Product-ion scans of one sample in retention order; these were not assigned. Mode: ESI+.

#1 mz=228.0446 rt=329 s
211.1268, 294
211.0956, 403
186.1941, 269
169.0355, 445
149.0567, 999
97.1020, 504

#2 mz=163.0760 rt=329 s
163.0751, 999
105.0332, 332

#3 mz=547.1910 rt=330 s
338.1062, 281
337.0996, 999
337.0472, 117
233.1101, 41
233.0728, 80
181.0543, 46

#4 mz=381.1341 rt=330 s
379.1998, 999
365.1673, 468
361.2499, 266
358.2493, 542
358.0681, 351
339.9813, 776
311.1799, 329
284.2812, 393
279.1763, 701
267.1593, 457
245.1166, 117
239.1448, 191
202.0313, 489
175.1166, 329

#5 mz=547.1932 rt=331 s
338.1093, 310
337.1021, 999
337.0244, 98
233.0783, 300
233.0474, 50

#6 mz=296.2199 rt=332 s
294.2814, 211
279.2188, 229
278.2131, 247
277.2000, 207
275.2543, 450
257.2395, 131
251.2153, 180
240.0750, 229
237.1811, 90
231.2030, 157
223.1270, 495
209.1532, 292
204.1167, 261
183.1337, 261
169.1132, 216
167.0689, 999
167.0295, 225
164.1380, 166
138.1391, 279
131.9681, 234
111.1162, 180
107.0541, 396
81.0612, 256

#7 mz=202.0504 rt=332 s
202.0486, 999
198.0737, 98
182.0389, 90
177.9686, 74
125.0624, 92
87.0279, 84

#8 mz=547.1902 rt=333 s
365.1107, 50
339.1095, 46
338.1140, 157
337.1043, 999
337.0664, 379
267.0684, 49
233.0783, 245
233.0455, 43
227.1362, 43

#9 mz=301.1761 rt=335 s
301.1781, 999
299.2357, 145
299.1177, 115
281.2473, 92
270.1303, 51
260.2014, 90
235.0933, 104
229.1277, 118
199.9627, 108
157.1277, 141
145.1142, 113
105.0316, 136

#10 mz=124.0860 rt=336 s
124.0888, 999
124.0365, 190
123.9767, 120

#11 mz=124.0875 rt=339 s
124.0855, 999
124.0359, 302
123.0889, 51
123.0436, 205

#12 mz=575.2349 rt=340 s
511.0551, 93
457.2917, 66
407.2214, 67
367.1478, 61
367.1143, 50
366.1418, 225
366.0964, 82
366.0580, 86
365.1815, 81
365.1364, 999
364.9763, 53
339.1119, 95
338.1118, 83
337.9629, 50
337.1016, 522
337.0595, 101
261.1097, 296
233.0694, 102

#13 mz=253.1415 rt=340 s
237.1233, 999
235.1628, 708
183.1786, 908
171.1154, 963
151.0621, 872
149.0542, 999

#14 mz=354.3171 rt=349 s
354.3155, 409
333.0304, 64
332.2985, 120
331.8518, 64
331.3036, 999
313.2712, 105
312.0331, 173
228.9150, 199
222.0538, 349
208.9734, 143
195.1007, 161
179.1850, 143
122.0493, 150
117.0874, 229
114.9180, 207
108.0469, 319
99.0600, 150

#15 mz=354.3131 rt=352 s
332.3087, 240
331.2978, 999
331.2401, 118
314.2593, 176
313.2987, 166
297.2796, 115
252.0892, 157
222.0593, 160
208.1951, 186
171.8127, 48
169.0472, 227
147.0903, 48
130.0857, 192
121.0683, 202
99.0630, 157

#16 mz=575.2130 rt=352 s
529.0659, 44
511.0867, 79
507.0618, 98
454.1670, 125
453.2618, 104
427.1288, 94
366.1302, 215
366.0769, 98
365.9117, 73
365.1391, 999
365.0269, 115
364.9230, 140
355.0477, 83
344.7908, 92
338.1086, 234
337.1052, 966
337.0432, 119
336.9994, 69
336.9468, 50
320.1551, 60
281.1364, 113
261.0974, 275
258.8627, 71
233.0587, 90
206.1118, 125

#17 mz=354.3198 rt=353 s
354.3149, 911
349.9741, 54
333.3205, 89
331.3058, 999
314.3013, 139
313.3042, 76
313.1654, 111
312.0243, 136
294.1815, 202
283.1623, 107
282.0648, 193
261.1909, 111
232.1984, 111
230.1350, 149
222.0493, 114
184.0311, 117
163.1042, 126
149.1041, 142
116.1045, 139
97.0512, 243
97.0123, 152

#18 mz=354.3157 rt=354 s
354.3200, 999
352.0881, 113
335.1028, 132
334.8594, 35
333.9465, 35
332.2926, 318
331.3057, 583
331.2597, 139
315.1494, 66
313.3022, 145
313.2534, 123
256.0414, 129
240.0616, 170
228.1228, 104
221.9967, 132
184.0717, 154
163.0818, 135
150.0586, 189
109.1008, 176
96.0891, 189

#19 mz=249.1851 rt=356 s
225.1742, 324
222.1871, 110
202.1108, 324
194.1263, 356
194.0530, 178
193.1246, 999
193.0978, 366

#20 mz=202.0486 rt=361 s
202.0487, 999
201.9916, 164
200.9586, 48

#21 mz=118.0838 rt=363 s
118.0902, 999
118.0714, 474

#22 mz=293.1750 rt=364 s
293.1723, 999
291.2204, 158
277.2148, 244
247.1484, 68
238.1116, 253
237.1105, 407
233.1494, 285
233.0811, 127
221.0977, 348
221.0545, 289
209.9162, 280
209.1081, 312
195.0921, 158
193.1054, 312
191.1425, 68
181.0470, 271
181.0137, 181
173.1463, 258
161.1090, 402
161.0821, 181

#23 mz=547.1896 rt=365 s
365.1433, 69
338.1099, 189
337.1031, 999
337.0657, 146
289.2251, 41
233.0775, 90

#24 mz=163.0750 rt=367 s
163.0773, 999
105.0287, 167

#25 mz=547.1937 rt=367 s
338.1110, 214
338.0704, 72
337.9798, 41
337.0985, 999
337.0547, 120
337.0016, 41
321.1420, 44
247.0819, 48
234.0746, 46
233.0780, 299
233.0331, 40
204.1281, 44

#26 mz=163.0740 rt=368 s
163.0730, 999
105.0574, 54
105.0360, 149

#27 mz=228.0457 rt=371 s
228.0425, 999
211.0981, 137
211.0583, 94
209.1474, 49
204.9603, 61
193.1143, 43
191.1767, 55
171.1329, 58
154.9920, 60
149.0549, 77
105.0238, 76
85.0974, 64

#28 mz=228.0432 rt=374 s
228.0423, 999
211.0912, 272
210.1866, 100
209.2099, 100
198.8458, 74
172.1434, 130
135.1093, 70
107.9651, 126
97.1039, 80

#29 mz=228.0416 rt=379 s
228.0431, 999
211.1024, 149
181.0347, 57
150.0087, 89
149.0561, 66

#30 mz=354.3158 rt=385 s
354.3155, 999
350.2784, 52
349.3054, 88
335.3396, 29
333.3138, 46
333.2875, 135
332.3156, 268
331.2978, 536
331.2368, 45
329.3178, 42
313.2909, 105
313.2449, 70
296.2800, 70
295.2621, 45
295.2166, 56
287.2380, 38
284.1005, 64
271.2078, 70
233.2035, 60
222.0527, 56
209.0708, 50
149.0982, 92
140.1534, 64
131.0905, 57
128.1035, 106
101.0493, 98
99.0644, 131
97.0455, 52

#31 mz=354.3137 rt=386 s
354.3150, 999
351.2819, 85
350.8668, 39
349.3084, 41
336.2455, 82
333.3560, 59
333.3196, 39
333.2634, 65
332.3049, 355
331.2995, 556
315.1877, 56
314.2466, 43
313.2943, 63
313.2640, 122
295.2638, 102
286.2524, 49
222.0584, 62
181.0871, 63
164.0717, 77
124.0805, 45
103.0509, 63
97.1011, 75

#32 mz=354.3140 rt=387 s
354.3189, 999
350.3210, 97
349.3159, 114
333.3071, 63
332.3052, 208
332.2760, 114
332.2111, 67
331.3025, 545
331.2464, 158
326.1656, 53
314.3165, 47
313.3008, 98
313.2424, 141
295.2923, 54
288.9769, 60
237.1595, 63
233.0665, 71
222.0442, 71
183.1618, 46
177.0904, 76
149.0939, 59
131.0862, 94
117.0771, 131
117.0353, 24
112.1228, 41
99.0656, 66
95.0128, 73
80.0183, 96

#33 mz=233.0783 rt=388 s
233.0770, 999
231.1742, 24
219.1382, 16
217.1544, 31
215.0181, 28
205.1414, 24
197.0158, 25

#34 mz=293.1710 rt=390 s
293.1674, 999
291.2194, 178
277.2152, 143
277.1326, 88
275.2430, 120
234.0664, 68
203.1080, 108
180.1348, 133
175.1061, 143
169.1625, 161
161.0600, 146

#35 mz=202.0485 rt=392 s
202.0482, 999
185.0881, 129
183.1053, 118

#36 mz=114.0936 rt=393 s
114.0896, 999
113.9660, 128

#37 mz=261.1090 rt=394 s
261.1054, 999
139.0742, 153
132.0653, 33

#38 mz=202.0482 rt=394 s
202.0463, 999
183.0320, 174
174.0505, 133
169.0513, 70
126.0613, 188
87.0347, 246

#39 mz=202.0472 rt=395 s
202.0468, 999
187.1027, 62
185.0489, 63
183.0574, 54
177.9524, 66

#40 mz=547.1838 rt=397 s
339.1005, 94
338.1053, 228
337.1004, 999
337.0483, 170
233.0735, 131

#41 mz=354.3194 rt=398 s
354.3170, 880
350.3102, 86
349.3232, 68
334.3117, 89
333.3074, 75
332.3084, 217
331.3015, 999
331.2320, 164
331.2018, 56
330.2718, 56
321.2023, 55
313.2936, 185
313.2640, 67
277.0335, 54
275.2426, 55
230.1452, 67
184.1579, 68
173.1342, 72
135.0811, 85
131.0911, 59
127.0830, 62
121.0582, 74
115.0614, 51
101.0377, 80
100.0645, 73
99.0642, 80
99.0488, 104
95.0148, 104

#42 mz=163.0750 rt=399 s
163.0780, 999
105.0374, 110

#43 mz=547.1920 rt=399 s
367.1327, 43
365.1368, 41
339.1007, 56
338.1085, 268
338.0629, 73
337.1050, 999
234.0870, 74
234.0612, 64
233.0730, 215
115.9658, 56

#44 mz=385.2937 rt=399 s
385.2913, 999
383.2639, 68
368.1659, 36
365.2743, 94
360.1849, 132
267.0624, 118
263.0764, 94
159.1225, 26

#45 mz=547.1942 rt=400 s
545.2850, 49
525.0812, 40
492.0085, 59
478.1283, 49
416.9333, 51
374.2333, 44
339.1122, 59
338.0918, 264
337.1026, 999
337.0578, 225
234.0357, 43
233.0847, 192
232.9769, 68

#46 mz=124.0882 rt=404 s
124.0862, 999
83.0085, 109

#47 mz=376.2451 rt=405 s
376.2443, 999
357.9562, 119
189.0911, 102
173.1239, 109

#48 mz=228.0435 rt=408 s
228.0442, 999
150.0616, 83
148.0866, 98
135.9454, 34
131.9835, 78
127.0817, 112

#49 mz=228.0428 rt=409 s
228.0453, 999
213.8096, 48
211.1807, 73
211.0947, 48
208.0480, 78
191.1413, 71
181.9436, 50
127.0981, 88
109.0895, 84

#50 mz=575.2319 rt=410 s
556.4703, 60
531.2156, 129
402.0543, 66
385.1555, 186
372.1927, 126
368.9530, 117
366.1125, 204
365.9981, 57
365.2607, 120
365.1422, 903
359.0705, 117
355.2626, 195
338.0890, 195
337.1007, 999
291.9084, 183
267.1585, 135
262.1098, 114
261.1131, 603
261.0818, 111
197.1630, 174

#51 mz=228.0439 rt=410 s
228.0417, 999
143.9773, 93

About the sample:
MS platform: maXis
Run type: blank
Method: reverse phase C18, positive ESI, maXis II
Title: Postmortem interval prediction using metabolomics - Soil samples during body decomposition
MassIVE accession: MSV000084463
